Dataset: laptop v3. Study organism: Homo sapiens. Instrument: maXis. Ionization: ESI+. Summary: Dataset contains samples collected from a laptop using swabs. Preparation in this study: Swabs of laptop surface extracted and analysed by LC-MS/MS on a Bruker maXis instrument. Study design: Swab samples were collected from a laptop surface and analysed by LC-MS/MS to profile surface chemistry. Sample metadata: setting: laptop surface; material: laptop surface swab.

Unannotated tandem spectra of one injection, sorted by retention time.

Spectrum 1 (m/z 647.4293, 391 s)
Peak m/z & Int. \\
93.070 & 10 \\
123.047 & 11 \\
145.101 & 10 \\
149.133 & 11 \\
160.091 & 16 \\
184.071 & 17 \\
185.087 & 10 \\
189.124 & 10 \\
207.149 & 11 \\
279.160 & 10 \\
293.789 & 10 \\
337.108 & 12 \\
349.163 & 14 \\
355.315 & 11 \\
361.267 & 11 \\
377.221 & 15 \\
503.344 & 11 \\
629.437 & 11 \\
644.389 & 10 \\
644.426 & 12 \\
645.406 & 23 \\
647.432 & 100 \\

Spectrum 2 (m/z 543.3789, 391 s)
Peak m/z & Int. \\
133.100 & 74 \\
137.126 & 45 \\
171.071 & 44 \\
186.124 & 49 \\
227.129 & 92 \\
245.143 & 70 \\
251.115 & 46 \\
255.164 & 43 \\
265.167 & 43 \\
371.243 & 56 \\
385.234 & 47 \\
389.251 & 62 \\
390.265 & 56 \\
447.288 & 50 \\
466.993 & 45 \\
486.284 & 53 \\
503.388 & 65 \\
527.387 & 82 \\
528.362 & 59 \\
529.376 & 48 \\
540.345 & 45 \\
541.322 & 100 \\

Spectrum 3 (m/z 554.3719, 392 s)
Peak m/z & Int. \\
119.090 & 7 \\
133.088 & 7 \\
154.050 & 7 \\
163.106 & 8 \\
183.211 & 7 \\
205.107 & 7 \\
221.084 & 7 \\
227.091 & 7 \\
241.144 & 16 \\
249.231 & 7 \\
253.151 & 10 \\
280.236 & 8 \\
311.261 & 9 \\
371.223 & 7 \\
437.303 & 7 \\
453.789 & 9 \\
484.243 & 9 \\
511.500 & 8 \\
551.330 & 33 \\
551.366 & 18 \\
552.352 & 21 \\
554.371 & 100 \\

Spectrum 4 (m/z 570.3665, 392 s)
Peak m/z & Int. \\
111.050 & 3 \\
123.019 & 3 \\
145.992 & 3 \\
153.093 & 3 \\
171.102 & 3 \\
202.123 & 3 \\
211.146 & 3 \\
257.118 & 3 \\
270.184 & 3 \\
293.162 & 4 \\
319.121 & 3 \\
349.191 & 3 \\
371.226 & 4 \\
400.283 & 3 \\
439.247 & 3 \\
477.263 & 4 \\
510.426 & 3 \\
511.359 & 3 \\
567.349 & 4 \\
567.384 & 7 \\
568.391 & 5 \\
570.366 & 100 \\

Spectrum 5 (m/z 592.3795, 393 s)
Peak m/z & Int. \\
209.117 & 8 \\
311.258 & 17 \\
312.257 & 10 \\
347.261 & 11 \\
349.266 & 8 \\
355.293 & 8 \\
381.275 & 8 \\
388.237 & 8 \\
409.351 & 10 \\
413.371 & 8 \\
551.329 & 11 \\
552.332 & 10 \\
553.349 & 16 \\
563.976 & 9 \\
573.407 & 9 \\
575.397 & 14 \\
589.375 & 19 \\
589.391 & 15 \\
589.405 & 22 \\
590.395 & 18 \\
590.414 & 14 \\
592.380 & 100 \\

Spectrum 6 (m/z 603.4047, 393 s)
Peak m/z & Int. \\
133.063 & 13 \\
155.076 & 12 \\
163.079 & 32 \\
174.135 & 11 \\
197.147 & 11 \\
209.148 & 12 \\
259.137 & 11 \\
289.270 & 12 \\
307.185 & 14 \\
353.272 & 12 \\
363.238 & 11 \\
457.320 & 13 \\
482.324 & 11 \\
517.366 & 13 \\
559.283 & 11 \\
565.340 & 13 \\
570.376 & 20 \\
570.869 & 38 \\
571.373 & 13 \\
601.325 & 13 \\
601.386 & 24 \\
603.404 & 100 \\

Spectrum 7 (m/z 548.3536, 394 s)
Peak m/z & Int. \\
107.962 & 2 \\
122.103 & 2 \\
133.096 & 2 \\
150.966 & 2 \\
161.129 & 3 \\
171.024 & 2 \\
223.135 & 4 \\
232.144 & 2 \\
249.110 & 4 \\
261.109 & 2 \\
277.139 & 2 \\
311.260 & 5 \\
319.227 & 2 \\
339.284 & 4 \\
378.260 & 2 \\
448.240 & 2 \\
530.008 & 2 \\
543.168 & 3 \\
545.345 & 6 \\
545.459 & 2 \\
546.354 & 9 \\
548.355 & 100 \\

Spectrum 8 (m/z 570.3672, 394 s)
Peak m/z & Int. \\
85.864 & 6 \\
129.050 & 6 \\
150.090 & 6 \\
154.090 & 6 \\
191.105 & 5 \\
199.140 & 5 \\
201.149 & 6 \\
217.196 & 6 \\
253.135 & 7 \\
256.124 & 6 \\
327.674 & 6 \\
342.215 & 6 \\
366.314 & 6 \\
382.709 & 6 \\
397.237 & 8 \\
397.297 & 6 \\
425.238 & 6 \\
513.344 & 7 \\
551.340 & 6 \\
567.372 & 14 \\
568.379 & 8 \\
570.368 & 100 \\

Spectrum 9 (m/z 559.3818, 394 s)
Peak m/z & Int. \\
100.995 & 13 \\
107.084 & 25 \\
108.088 & 13 \\
116.988 & 14 \\
131.007 & 14 \\
131.089 & 13 \\
161.137 & 13 \\
192.068 & 13 \\
197.153 & 15 \\
256.147 & 13 \\
269.243 & 14 \\
301.283 & 15 \\
331.178 & 18 \\
351.256 & 13 \\
403.260 & 15 \\
457.349 & 14 \\
492.394 & 13 \\
526.338 & 20 \\
526.381 & 20 \\
538.843 & 16 \\
557.369 & 40 \\
559.378 & 100 \\

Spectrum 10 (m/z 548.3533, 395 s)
Peak m/z & Int. \\
147.123 & 4 \\
150.061 & 4 \\
153.097 & 4 \\
233.115 & 5 \\
261.122 & 4 \\
266.110 & 4 \\
267.121 & 5 \\
275.158 & 4 \\
285.128 & 4 \\
285.252 & 4 \\
371.258 & 4 \\
376.294 & 4 \\
401.309 & 4 \\
429.298 & 4 \\
435.254 & 4 \\
510.392 & 4 \\
528.377 & 4 \\
529.356 & 4 \\
545.341 & 14 \\
546.357 & 8 \\
546.396 & 6 \\
548.354 & 100 \\

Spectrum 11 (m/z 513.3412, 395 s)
Peak m/z & Int. \\
98.105 & 15 \\
195.039 & 18 \\
201.005 & 15 \\
203.020 & 14 \\
215.213 & 20 \\
217.081 & 13 \\
259.118 & 16 \\
293.209 & 15 \\
313.304 & 14 \\
333.182 & 23 \\
339.298 & 17 \\
357.218 & 15 \\
358.244 & 16 \\
385.167 & 14 \\
413.231 & 16 \\
418.979 & 14 \\
423.230 & 14 \\
482.254 & 14 \\
510.834 & 16 \\
511.136 & 16 \\
511.354 & 30 \\
513.347 & 100 \\

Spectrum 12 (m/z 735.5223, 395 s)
Peak m/z & Int. \\
125.099 & 6 \\
161.134 & 4 \\
222.143 & 5 \\
246.264 & 4 \\
249.113 & 7 \\
326.235 & 5 \\
367.239 & 4 \\
391.237 & 5 \\
394.187 & 5 \\
417.255 & 4 \\
437.216 & 8 \\
439.284 & 6 \\
495.341 & 5 \\
529.345 & 5 \\
537.461 & 6 \\
547.324 & 5 \\
547.388 & 5 \\
565.380 & 5 \\
578.422 & 4 \\
717.448 & 4 \\
733.447 & 12 \\
735.518 & 100 \\

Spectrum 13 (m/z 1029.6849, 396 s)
Peak m/z & Int. \\
107.083 & 12 \\
181.126 & 12 \\
225.117 & 14 \\
271.197 & 12 \\
292.080 & 12 \\
353.055 & 13 \\
472.328 & 13 \\
473.247 & 13 \\
486.341 & 14 \\
492.301 & 12 \\
519.400 & 13 \\
549.367 & 13 \\
553.371 & 14 \\
555.339 & 13 \\
651.459 & 14 \\
681.256 & 15 \\
733.402 & 12 \\
759.470 & 15 \\
766.391 & 12 \\
1026.722 & 12 \\
1027.608 & 14 \\
1029.692 & 100 \\

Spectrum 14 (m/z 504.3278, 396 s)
Peak m/z & Int. \\
91.059 & 1 \\
145.102 & 1 \\
147.085 & 1 \\
147.116 & 1 \\
205.119 & 1 \\
233.114 & 3 \\
252.276 & 2 \\
265.157 & 1 \\
291.197 & 2 \\
293.209 & 2 \\
305.202 & 1 \\
361.260 & 2 \\
368.749 & 1 \\
370.711 & 1 \\
436.730 & 2 \\
445.332 & 2 \\
485.171 & 1 \\
501.310 & 2 \\
501.355 & 2 \\
501.368 & 3 \\
502.352 & 2 \\
504.328 & 100 \\

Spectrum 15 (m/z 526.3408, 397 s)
Peak m/z & Int. \\
109.097 & 4 \\
112.876 & 4 \\
144.079 & 4 \\
165.085 & 4 \\
167.102 & 4 \\
175.118 & 5 \\
180.113 & 4 \\
210.114 & 4 \\
232.134 & 4 \\
259.135 & 4 \\
297.282 & 4 \\
320.262 & 4 \\
321.241 & 5 \\
324.675 & 4 \\
337.260 & 7 \\
367.376 & 4 \\
387.252 & 4 \\
419.284 & 4 \\
479.333 & 5 \\
524.350 & 5 \\
524.383 & 7 \\
526.340 & 100 \\

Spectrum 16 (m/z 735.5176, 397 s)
Peak m/z & Int. \\
97.074 & 4 \\
135.119 & 6 \\
156.936 & 5 \\
195.167 & 4 \\
209.076 & 5 \\
211.098 & 4 \\
227.122 & 10 \\
291.201 & 5 \\
329.137 & 4 \\
417.220 & 5 \\
438.221 & 6 \\
439.222 & 5 \\
507.322 & 6 \\
547.350 & 9 \\
608.443 & 5 \\
701.458 & 4 \\
717.435 & 8 \\
731.571 & 4 \\
732.426 & 5 \\
732.495 & 7 \\
733.457 & 9 \\
735.521 & 100 \\

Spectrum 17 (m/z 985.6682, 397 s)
Peak m/z & Int. \\
107.086 & 8 \\
121.100 & 9 \\
169.103 & 8 \\
205.048 & 8 \\
209.152 & 7 \\
231.108 & 8 \\
266.143 & 8 \\
324.156 & 10 \\
337.223 & 11 \\
363.203 & 9 \\
380.231 & 8 \\
422.299 & 8 \\
457.265 & 8 \\
467.342 & 8 \\
509.337 & 8 \\
616.439 & 8 \\
646.396 & 11 \\
663.402 & 11 \\
699.477 & 9 \\
834.509 & 14 \\
983.652 & 11 \\
985.663 & 100 \\

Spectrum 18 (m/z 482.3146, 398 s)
Peak m/z & Int. \\
107.081 & 2 \\
142.161 & 2 \\
164.154 & 2 \\
173.129 & 2 \\
175.157 & 2 \\
188.096 & 1 \\
189.170 & 1 \\
211.103 & 2 \\
217.087 & 2 \\
227.187 & 2 \\
255.285 & 2 \\
357.251 & 2 \\
377.322 & 2 \\
427.213 & 3 \\
449.353 & 2 \\
458.793 & 2 \\
462.322 & 2 \\
467.341 & 2 \\
479.321 & 2 \\
480.297 & 2 \\
480.331 & 2 \\
482.316 & 100 \\

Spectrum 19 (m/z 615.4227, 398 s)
Peak m/z & Int. \\
111.121 & 14 \\
121.099 & 15 \\
135.048 & 15 \\
179.109 & 14 \\
185.138 & 15 \\
191.149 & 14 \\
198.143 & 15 \\
216.932 & 15 \\
227.127 & 16 \\
253.180 & 14 \\
259.163 & 17 \\
290.197 & 23 \\
311.291 & 21 \\
326.212 & 15 \\
345.207 & 18 \\
365.207 & 16 \\
427.311 & 15 \\
547.353 & 20 \\
557.389 & 17 \\
612.477 & 15 \\
613.413 & 18 \\
615.420 & 100 \\

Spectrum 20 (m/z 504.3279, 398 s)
Peak m/z & Int. \\
123.081 & 10 \\
147.113 & 6 \\
161.109 & 7 \\
209.105 & 6 \\
227.238 & 7 \\
231.112 & 7 \\
233.118 & 13 \\
294.161 & 6 \\
306.138 & 6 \\
320.216 & 6 \\
329.267 & 6 \\
342.653 & 6 \\
356.415 & 7 \\
390.189 & 6 \\
395.259 & 7 \\
402.319 & 6 \\
480.240 & 6 \\
501.316 & 7 \\
501.341 & 19 \\
501.371 & 8 \\
502.333 & 8 \\
504.329 & 100 \\

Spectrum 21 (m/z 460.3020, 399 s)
Peak m/z & Int. \\
93.078 & 2 \\
95.085 & 2 \\
107.083 & 2 \\
145.124 & 3 \\
145.865 & 2 \\
153.055 & 3 \\
159.112 & 3 \\
171.113 & 2 \\
211.140 & 2 \\
280.131 & 2 \\
288.168 & 2 \\
299.236 & 3 \\
325.120 & 3 \\
347.225 & 3 \\
371.247 & 3 \\
381.326 & 2 \\
384.310 & 2 \\
438.943 & 2 \\
457.299 & 3 \\
457.345 & 5 \\
458.361 & 3 \\
460.301 & 100 \\

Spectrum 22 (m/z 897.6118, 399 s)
Peak m/z & Int. \\
109.100 & 3 \\
183.139 & 3 \\
269.135 & 3 \\
273.184 & 2 \\
293.174 & 4 \\
301.159 & 3 \\
349.205 & 4 \\
397.194 & 4 \\
427.203 & 4 \\
447.300 & 3 \\
474.290 & 3 \\
494.331 & 3 \\
531.371 & 3 \\
611.370 & 2 \\
615.422 & 3 \\
641.487 & 3 \\
683.344 & 3 \\
882.577 & 3 \\
894.520 & 2 \\
895.542 & 4 \\
895.622 & 4 \\
897.612 & 100 \\

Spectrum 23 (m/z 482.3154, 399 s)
Peak m/z & Int. \\
121.101 & 6 \\
139.118 & 6 \\
161.099 & 8 \\
179.109 & 5 \\
179.149 & 8 \\
180.081 & 6 \\
189.137 & 6 \\
203.159 & 7 \\
211.779 & 6 \\
251.121 & 6 \\
251.149 & 6 \\
293.254 & 6 \\
317.138 & 5 \\
355.297 & 5 \\
425.344 & 8 \\
436.215 & 6 \\
437.345 & 6 \\
449.338 & 6 \\
479.289 & 6 \\
479.327 & 10 \\
480.342 & 9 \\
482.314 & 100 \\

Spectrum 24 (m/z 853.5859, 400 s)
Peak m/z & Int. \\
135.117 & 2 \\
160.128 & 1 \\
175.110 & 1 \\
181.101 & 2 \\
207.020 & 1 \\
297.255 & 1 \\
301.114 & 1 \\
321.123 & 1 \\
365.212 & 2 \\
368.215 & 2 \\
379.210 & 1 \\
405.268 & 1 \\
419.235 & 1 \\
459.269 & 1 \\
507.402 & 1 \\
576.370 & 2 \\
665.452 & 2 \\
808.995 & 1 \\
835.511 & 1 \\
851.544 & 2 \\
851.587 & 1 \\
853.584 & 100 \\

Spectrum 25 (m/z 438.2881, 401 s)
Peak m/z & Int. \\
102.067 & 3 \\
109.099 & 3 \\
111.085 & 3 \\
119.090 & 3 \\
148.133 & 3 \\
163.149 & 3 \\
166.091 & 3 \\
177.184 & 3 \\
182.985 & 3 \\
183.136 & 3 \\
189.126 & 3 \\
219.218 & 3 \\
226.180 & 3 \\
227.055 & 3 \\
227.153 & 3 \\
233.247 & 4 \\
243.218 & 3 \\
257.112 & 3 \\
293.172 & 3 \\
356.303 & 3 \\
436.300 & 4 \\
438.288 & 100 \\

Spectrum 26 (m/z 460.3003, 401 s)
Peak m/z & Int. \\
93.070 & 6 \\
109.066 & 5 \\
139.136 & 5 \\
143.104 & 5 \\
149.142 & 5 \\
155.108 & 7 \\
217.196 & 5 \\
240.213 & 5 \\
249.149 & 5 \\
255.183 & 5 \\
257.153 & 5 \\
261.109 & 7 \\
286.237 & 5 \\
289.199 & 5 \\
318.222 & 5 \\
331.149 & 5 \\
347.217 & 5 \\
369.345 & 5 \\
457.345 & 5 \\
458.298 & 15 \\
458.383 & 5 \\
460.299 & 100 \\

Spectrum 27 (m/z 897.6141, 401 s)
Peak m/z & Int. \\
96.085 & 10 \\
141.125 & 21 \\
177.166 & 13 \\
180.936 & 10 \\
205.102 & 10 \\
217.207 & 11 \\
241.080 & 11 \\
247.091 & 11 \\
400.911 & 10 \\
445.143 & 10 \\
447.277 & 11 \\
455.234 & 13 \\
460.280 & 10 \\
505.333 & 11 \\
515.339 & 10 \\
523.364 & 10 \\
599.388 & 12 \\
642.363 & 10 \\
663.422 & 12 \\
894.613 & 19 \\
895.567 & 19 \\
897.612 & 100 \\

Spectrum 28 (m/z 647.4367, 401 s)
Peak m/z & Int. \\
133.103 & 11 \\
135.115 & 12 \\
139.112 & 11 \\
146.100 & 16 \\
149.093 & 11 \\
154.048 & 11 \\
157.104 & 11 \\
177.100 & 12 \\
223.146 & 18 \\
243.164 & 11 \\
255.208 & 12 \\
349.168 & 11 \\
405.311 & 19 \\
425.151 & 12 \\
439.318 & 16 \\
531.358 & 23 \\
572.827 & 13 \\
601.431 & 18 \\
602.427 & 12 \\
645.397 & 26 \\
645.448 & 18 \\
647.432 & 100 \\

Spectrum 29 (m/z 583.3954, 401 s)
Peak m/z & Int. \\
147.126 & 6 \\
149.076 & 5 \\
149.100 & 6 \\
173.061 & 5 \\
204.052 & 4 \\
211.098 & 8 \\
237.077 & 5 \\
243.169 & 5 \\
249.107 & 5 \\
289.185 & 6 \\
313.227 & 5 \\
377.344 & 5 \\
466.345 & 5 \\
475.306 & 5 \\
521.396 & 4 \\
562.051 & 4 \\
569.880 & 7 \\
579.332 & 4 \\
581.343 & 14 \\
581.376 & 7 \\
581.420 & 6 \\
583.394 & 100 \\

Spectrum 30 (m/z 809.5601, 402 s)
Peak m/z & Int. \\
102.069 & 1 \\
107.084 & 1 \\
131.082 & 1 \\
163.109 & 1 \\
169.082 & 1 \\
172.136 & 1 \\
184.073 & 4 \\
240.140 & 1 \\
241.170 & 1 \\
253.148 & 1 \\
271.108 & 1 \\
285.118 & 1 \\
291.194 & 1 \\
395.128 & 1 \\
431.270 & 1 \\
481.311 & 1 \\
497.354 & 1 \\
803.399 & 1 \\
806.472 & 1 \\
806.546 & 1 \\
807.545 & 2 \\
809.560 & 100 \\

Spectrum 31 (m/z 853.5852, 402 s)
Peak m/z & Int. \\
133.095 & 4 \\
184.070 & 4 \\
184.090 & 3 \\
267.120 & 4 \\
281.177 & 4 \\
329.245 & 4 \\
353.230 & 4 \\
381.223 & 4 \\
419.312 & 4 \\
437.262 & 4 \\
545.334 & 4 \\
547.346 & 5 \\
579.341 & 4 \\
583.402 & 4 \\
665.414 & 3 \\
675.983 & 3 \\
695.441 & 4 \\
833.469 & 3 \\
849.551 & 3 \\
850.570 & 5 \\
851.559 & 8 \\
853.585 & 100 \\

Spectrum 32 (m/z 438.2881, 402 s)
Peak m/z & Int. \\
109.100 & 17 \\
121.099 & 10 \\
157.091 & 12 \\
159.078 & 10 \\
163.142 & 10 \\
167.120 & 10 \\
201.177 & 12 \\
203.105 & 10 \\
210.139 & 10 \\
216.145 & 10 \\
217.163 & 12 \\
249.187 & 12 \\
255.215 & 12 \\
257.195 & 10 \\
263.241 & 10 \\
328.837 & 10 \\
337.285 & 12 \\
359.122 & 11 \\
393.375 & 11 \\
427.228 & 10 \\
435.309 & 11 \\
438.290 & 100 \\

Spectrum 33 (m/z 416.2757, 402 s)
Peak m/z & Int. \\
107.086 & 8 \\
110.096 & 8 \\
114.847 & 10 \\
141.120 & 9 \\
144.095 & 11 \\
147.118 & 14 \\
166.976 & 8 \\
195.100 & 9 \\
201.902 & 9 \\
240.232 & 9 \\
240.898 & 9 \\
251.159 & 9 \\
271.119 & 9 \\
275.273 & 10 \\
299.277 & 9 \\
309.277 & 10 \\
337.194 & 9 \\
347.291 & 10 \\
350.303 & 9 \\
354.311 & 9 \\
413.259 & 9 \\
416.274 & 100 \\

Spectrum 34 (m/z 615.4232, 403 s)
Peak m/z & Int. \\
98.020 & 10 \\
108.999 & 10 \\
151.076 & 10 \\
159.121 & 20 \\
161.098 & 10 \\
184.125 & 13 \\
249.137 & 10 \\
251.121 & 10 \\
277.144 & 11 \\
277.177 & 10 \\
303.188 & 10 \\
316.996 & 10 \\
335.167 & 10 \\
435.210 & 10 \\
547.356 & 10 \\
557.427 & 11 \\
571.362 & 13 \\
583.387 & 10 \\
610.013 & 11 \\
612.407 & 10 \\
613.386 & 18 \\
615.424 & 100 \\

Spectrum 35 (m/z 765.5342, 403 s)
Peak m/z & Int. \\
145.100 & 1 \\
147.126 & 1 \\
149.142 & 1 \\
156.086 & 1 \\
177.092 & 1 \\
283.275 & 1 \\
285.175 & 1 \\
313.132 & 1 \\
318.205 & 1 \\
340.159 & 1 \\
349.247 & 1 \\
415.239 & 1 \\
451.272 & 1 \\
463.233 & 1 \\
506.221 & 1 \\
532.368 & 1 \\
692.141 & 1 \\
696.479 & 1 \\
756.258 & 1 \\
762.515 & 1 \\
763.473 & 1 \\
765.533 & 100 \\

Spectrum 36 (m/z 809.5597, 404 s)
Peak m/z & Int. \\
124.998 & 3 \\
125.885 & 3 \\
143.085 & 4 \\
151.118 & 3 \\
161.104 & 3 \\
181.121 & 3 \\
183.163 & 3 \\
184.075 & 21 \\
187.118 & 3 \\
199.092 & 3 \\
245.151 & 3 \\
323.167 & 3 \\
451.335 & 4 \\
493.354 & 3 \\
551.331 & 4 \\
567.362 & 3 \\
713.442 & 3 \\
762.982 & 3 \\
806.516 & 3 \\
807.503 & 9 \\
807.572 & 3 \\
809.558 & 100 \\

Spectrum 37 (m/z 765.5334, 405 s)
Peak m/z & Int. \\
113.058 & 2 \\
139.074 & 2 \\
139.112 & 2 \\
145.097 & 2 \\
157.086 & 3 \\
172.097 & 2 \\
173.132 & 2 \\
209.123 & 2 \\
265.144 & 2 \\
331.200 & 2 \\
411.245 & 2 \\
417.296 & 2 \\
435.214 & 1 \\
437.263 & 2 \\
507.425 & 1 \\
511.388 & 2 \\
556.925 & 2 \\
700.484 & 2 \\
701.424 & 2 \\
761.498 & 2 \\
763.500 & 3 \\
765.535 & 100 \\

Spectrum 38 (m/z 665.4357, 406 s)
Peak m/z & Int. \\
103.044 & 13 \\
140.083 & 12 \\
168.098 & 12 \\
184.072 & 18 \\
208.120 & 12 \\
211.096 & 15 \\
213.162 & 12 \\
236.144 & 12 \\
241.164 & 14 \\
277.236 & 12 \\
386.234 & 12 \\
413.268 & 15 \\
527.338 & 13 \\
574.861 & 13 \\
613.106 & 12 \\
635.899 & 21 \\
648.446 & 13 \\
649.484 & 13 \\
661.759 & 14 \\
662.456 & 13 \\
663.438 & 32 \\
665.436 & 100 \\

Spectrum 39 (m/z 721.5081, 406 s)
Peak m/z & Int. \\
107.947 & 1 \\
125.102 & 1 \\
151.110 & 1 \\
159.116 & 1 \\
164.070 & 1 \\
171.115 & 1 \\
191.149 & 1 \\
211.097 & 1 \\
224.286 & 1 \\
237.148 & 1 \\
337.171 & 1 \\
402.235 & 1 \\
423.161 & 1 \\
465.338 & 1 \\
493.322 & 1 \\
571.428 & 1 \\
599.685 & 1 \\
713.894 & 1 \\
717.494 & 1 \\
718.435 & 1 \\
719.452 & 4 \\
721.507 & 100 \\

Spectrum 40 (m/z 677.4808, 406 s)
Peak m/z & Int. \\
107.081 & 1 \\
119.084 & 1 \\
145.104 & 1 \\
181.121 & 1 \\
184.070 & 1 \\
191.106 & 1 \\
229.163 & 1 \\
237.108 & 1 \\
265.144 & 1 \\
365.128 & 1 \\
367.203 & 1 \\
453.343 & 1 \\
467.320 & 1 \\
479.281 & 1 \\
538.271 & 1 \\
551.336 & 1 \\
561.401 & 1 \\
645.421 & 1 \\
649.083 & 1 \\
674.418 & 1 \\
675.436 & 2 \\
677.482 & 100 \\

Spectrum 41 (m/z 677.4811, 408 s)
Peak m/z & Int. \\
175.118 & 1 \\
194.127 & 1 \\
223.045 & 1 \\
223.093 & 1 \\
254.104 & 1 \\
263.157 & 1 \\
305.165 & 1 \\
310.158 & 1 \\
349.274 & 3 \\
350.257 & 1 \\
350.752 & 2 \\
353.264 & 3 \\
389.233 & 1 \\
393.031 & 1 \\
430.304 & 1 \\
444.266 & 1 \\
461.242 & 1 \\
522.338 & 1 \\
568.305 & 1 \\
639.483 & 1 \\
675.444 & 2 \\
677.481 & 100 \\

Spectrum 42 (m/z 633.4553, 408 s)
Peak m/z & Int. \\
107.087 & 1 \\
133.097 & 1 \\
149.137 & 1 \\
207.134 & 1 \\
299.164 & 1 \\
299.210 & 1 \\
300.191 & 1 \\
301.143 & 1 \\
307.149 & 1 \\
318.175 & 1 \\
319.216 & 1 \\
334.208 & 1 \\
391.149 & 1 \\
406.280 & 1 \\
531.368 & 1 \\
568.305 & 1 \\
613.397 & 1 \\
630.401 & 1 \\
631.298 & 1 \\
631.419 & 3 \\
631.896 & 1 \\
633.455 & 100 \\

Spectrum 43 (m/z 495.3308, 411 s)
Peak m/z & Int. \\
95.087 & 8 \\
107.085 & 8 \\
109.099 & 13 \\
111.117 & 8 \\
123.045 & 7 \\
162.044 & 9 \\
209.114 & 7 \\
243.122 & 8 \\
309.102 & 8 \\
320.124 & 7 \\
336.190 & 8 \\
353.189 & 7 \\
355.420 & 7 \\
367.281 & 7 \\
371.757 & 8 \\
398.355 & 9 \\
413.320 & 17 \\
414.028 & 9 \\
414.334 & 18 \\
461.232 & 7 \\
493.319 & 18 \\
495.331 & 100 \\

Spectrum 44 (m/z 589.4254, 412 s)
Peak m/z & Int. \\
95.088 & 3 \\
107.106 & 3 \\
125.036 & 2 \\
133.100 & 3 \\
135.117 & 3 \\
151.078 & 3 \\
169.170 & 2 \\
187.115 & 4 \\
187.154 & 2 \\
207.137 & 2 \\
275.191 & 2 \\
293.138 & 3 \\
317.165 & 3 \\
318.176 & 3 \\
339.291 & 2 \\
365.283 & 3 \\
411.358 & 7 \\
413.365 & 3 \\
501.601 & 2 \\
505.317 & 4 \\
587.392 & 5 \\
589.428 & 100 \\

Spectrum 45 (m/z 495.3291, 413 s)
Peak m/z & Int. \\
66.979 & 38 \\
99.076 & 35 \\
109.070 & 34 \\
121.099 & 30 \\
124.144 & 35 \\
143.080 & 29 \\
147.082 & 32 \\
150.063 & 29 \\
159.186 & 31 \\
169.980 & 31 \\
171.063 & 34 \\
171.097 & 31 \\
183.082 & 32 \\
183.179 & 30 \\
185.057 & 31 \\
197.077 & 31 \\
221.072 & 29 \\
257.245 & 29 \\
319.917 & 36 \\
453.886 & 32 \\
493.334 & 72 \\
495.328 & 100 \\

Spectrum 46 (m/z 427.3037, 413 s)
Peak m/z & Int. \\
95.083 & 4 \\
96.950 & 4 \\
109.057 & 4 \\
121.062 & 4 \\
121.107 & 5 \\
144.095 & 4 \\
157.103 & 4 \\
173.150 & 5 \\
185.128 & 5 \\
188.088 & 4 \\
203.076 & 4 \\
211.166 & 5 \\
244.180 & 4 \\
299.170 & 4 \\
301.144 & 5 \\
337.296 & 5 \\
366.134 & 4 \\
385.249 & 4 \\
389.250 & 4 \\
425.085 & 4 \\
425.287 & 45 \\
427.302 & 100 \\

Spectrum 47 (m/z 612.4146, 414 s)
Peak m/z & Int. \\
137.907 & 4 \\
151.110 & 4 \\
161.139 & 4 \\
163.076 & 4 \\
177.139 & 4 \\
203.062 & 4 \\
226.174 & 4 \\
273.123 & 4 \\
307.204 & 4 \\
317.174 & 8 \\
319.216 & 4 \\
334.250 & 4 \\
339.272 & 5 \\
397.193 & 5 \\
426.349 & 6 \\
435.347 & 6 \\
473.357 & 4 \\
545.410 & 5 \\
566.278 & 4 \\
609.384 & 16 \\
610.393 & 20 \\
612.416 & 100 \\

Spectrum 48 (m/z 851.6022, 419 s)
Peak m/z & Int. \\
109.101 & 3 \\
163.117 & 3 \\
165.940 & 3 \\
175.990 & 3 \\
184.078 & 5 \\
211.094 & 3 \\
223.132 & 4 \\
261.074 & 3 \\
265.105 & 3 \\
267.172 & 3 \\
393.173 & 3 \\
421.196 & 3 \\
626.974 & 3 \\
659.438 & 3 \\
726.460 & 4 \\
783.478 & 3 \\
807.999 & 5 \\
847.498 & 4 \\
848.555 & 4 \\
849.538 & 7 \\
849.570 & 8 \\
851.606 & 100 \\

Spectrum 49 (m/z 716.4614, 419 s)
Peak m/z & Int. \\
161.134 & 7 \\
168.824 & 7 \\
189.169 & 6 \\
192.946 & 7 \\
227.130 & 7 \\
261.138 & 11 \\
301.058 & 8 \\
325.264 & 7 \\
331.189 & 6 \\
417.222 & 12 \\
435.392 & 7 \\
503.388 & 7 \\
507.349 & 9 \\
509.359 & 8 \\
510.385 & 7 \\
547.375 & 8 \\
562.447 & 8 \\
633.433 & 10 \\
713.426 & 16 \\
713.469 & 27 \\
714.451 & 13 \\
716.463 & 100 \\

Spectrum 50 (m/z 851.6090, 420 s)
Peak m/z & Int. \\
127.036 & 3 \\
217.143 & 3 \\
265.141 & 3 \\
295.081 & 3 \\
333.215 & 3 \\
351.185 & 5 \\
351.223 & 3 \\
366.210 & 3 \\
409.171 & 3 \\
447.290 & 3 \\
465.301 & 3 \\
551.344 & 4 \\
565.294 & 3 \\
597.320 & 3 \\
808.005 & 4 \\
847.537 & 4 \\
848.339 & 4 \\
848.491 & 4 \\
848.558 & 3 \\
849.532 & 5 \\
849.571 & 5 \\
851.605 & 100 \\

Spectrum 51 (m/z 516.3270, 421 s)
Peak m/z & Int. \\
151.110 & 15 \\
175.028 & 16 \\
196.085 & 17 \\
205.079 & 16 \\
218.202 & 16 \\
232.152 & 15 \\
237.110 & 15 \\
289.736 & 16 \\
307.171 & 18 \\
313.216 & 18 \\
319.213 & 18 \\
321.237 & 18 \\
411.394 & 17 \\
414.335 & 15 \\
415.295 & 16 \\
436.725 & 16 \\
461.782 & 17 \\
479.353 & 17 \\
495.301 & 16 \\
513.349 & 29 \\
514.360 & 40 \\
516.329 & 100 \\

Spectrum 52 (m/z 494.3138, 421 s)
Peak m/z & Int. \\
73.970 & 9 \\
93.089 & 10 \\
107.085 & 9 \\
113.112 & 10 \\
124.055 & 9 \\
137.091 & 9 \\
191.143 & 10 \\
210.196 & 10 \\
211.093 & 10 \\
213.174 & 11 \\
311.269 & 18 \\
313.265 & 9 \\
339.288 & 10 \\
341.163 & 10 \\
349.220 & 9 \\
423.296 & 9 \\
454.009 & 9 \\
457.285 & 11 \\
491.336 & 18 \\
491.373 & 9 \\
492.340 & 11 \\
494.319 & 100 \\

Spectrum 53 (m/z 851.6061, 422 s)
Peak m/z & Int. \\
125.091 & 3 \\
137.130 & 3 \\
143.090 & 3 \\
158.963 & 3 \\
211.095 & 3 \\
227.120 & 4 \\
243.066 & 3 \\
245.138 & 3 \\
368.279 & 3 \\
387.238 & 3 \\
407.206 & 3 \\
447.274 & 3 \\
478.166 & 3 \\
548.225 & 3 \\
637.377 & 3 \\
780.531 & 3 \\
808.028 & 5 \\
848.522 & 5 \\
848.593 & 3 \\
849.537 & 10 \\
849.575 & 6 \\
851.603 & 100 \\

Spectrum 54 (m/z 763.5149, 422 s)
Peak m/z & Int. \\
139.075 & 17 \\
143.086 & 12 \\
153.141 & 10 \\
171.120 & 10 \\
187.112 & 10 \\
226.159 & 11 \\
228.148 & 13 \\
259.261 & 12 \\
269.138 & 12 \\
365.137 & 23 \\
368.180 & 11 \\
393.315 & 10 \\
421.259 & 10 \\
501.328 & 10 \\
515.365 & 10 \\
745.494 & 24 \\
759.506 & 10 \\
760.460 & 10 \\
760.499 & 10 \\
761.465 & 21 \\
761.512 & 16 \\
763.513 & 100 \\

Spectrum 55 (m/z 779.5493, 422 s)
Peak m/z & Int. \\
95.091 & 9 \\
106.923 & 9 \\
109.036 & 10 \\
123.123 & 10 \\
135.121 & 9 \\
142.009 & 11 \\
156.093 & 8 \\
171.110 & 9 \\
182.088 & 8 \\
184.075 & 27 \\
195.064 & 11 \\
197.027 & 9 \\
234.159 & 9 \\
257.079 & 9 \\
283.005 & 9 \\
293.209 & 10 \\
365.149 & 9 \\
542.309 & 9 \\
775.470 & 8 \\
776.520 & 15 \\
777.512 & 12 \\
779.541 & 100 \\

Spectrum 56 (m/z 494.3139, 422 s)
Peak m/z & Int. \\
123.121 & 36 \\
155.106 & 58 \\
183.062 & 54 \\
189.979 & 37 \\
209.113 & 40 \\
214.036 & 35 \\
263.127 & 40 \\
292.100 & 36 \\
313.269 & 47 \\
319.241 & 36 \\
327.238 & 38 \\
329.219 & 48 \\
419.255 & 37 \\
425.306 & 36 \\
436.778 & 42 \\
460.027 & 39 \\
464.825 & 42 \\
479.359 & 49 \\
491.336 & 80 \\
491.431 & 44 \\
492.343 & 100 \\
494.315 & 74 \\

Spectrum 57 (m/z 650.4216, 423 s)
Peak m/z & Int. \\
95.052 & 4 \\
125.056 & 6 \\
146.016 & 4 \\
199.114 & 4 \\
249.023 & 4 \\
261.107 & 5 \\
311.153 & 4 \\
319.220 & 4 \\
337.104 & 5 \\
364.185 & 4 \\
394.171 & 6 \\
437.341 & 5 \\
465.279 & 4 \\
493.333 & 5 \\
517.347 & 4 \\
617.707 & 4 \\
619.671 & 5 \\
631.379 & 4 \\
647.338 & 4 \\
647.431 & 8 \\
648.454 & 9 \\
650.421 & 100 \\

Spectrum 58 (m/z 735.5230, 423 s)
Peak m/z & Int. \\
121.100 & 8 \\
135.117 & 5 \\
161.139 & 5 \\
172.103 & 5 \\
234.127 & 6 \\
323.186 & 6 \\
337.299 & 5 \\
418.302 & 6 \\
421.248 & 10 \\
435.264 & 6 \\
492.949 & 5 \\
523.334 & 5 \\
547.356 & 6 \\
566.362 & 5 \\
577.360 & 7 \\
649.457 & 6 \\
669.406 & 7 \\
731.456 & 8 \\
732.466 & 6 \\
733.498 & 10 \\
733.609 & 8 \\
735.520 & 100 \\

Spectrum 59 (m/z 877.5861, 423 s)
Peak m/z & Int. \\
125.096 & 3 \\
153.089 & 3 \\
153.121 & 3 \\
154.126 & 3 \\
171.120 & 3 \\
175.147 & 3 \\
187.148 & 3 \\
279.216 & 3 \\
333.149 & 3 \\
353.230 & 4 \\
359.136 & 3 \\
409.220 & 5 \\
418.274 & 3 \\
455.263 & 3 \\
481.402 & 3 \\
545.365 & 5 \\
613.391 & 3 \\
663.447 & 3 \\
703.459 & 4 \\
874.567 & 6 \\
875.577 & 6 \\
877.582 & 100 \\

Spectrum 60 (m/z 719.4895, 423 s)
Peak m/z & Int. \\
188.150 & 13 \\
191.102 & 15 \\
221.137 & 13 \\
291.363 & 13 \\
295.156 & 15 \\
403.255 & 18 \\
403.870 & 13 \\
432.232 & 18 \\
445.313 & 14 \\
572.307 & 13 \\
593.404 & 13 \\
602.443 & 13 \\
628.398 & 13 \\
650.920 & 17 \\
651.412 & 19 \\
699.546 & 12 \\
703.417 & 14 \\
716.450 & 19 \\
717.466 & 44 \\
717.473 & 37 \\
717.952 & 14 \\
719.484 & 100 \\
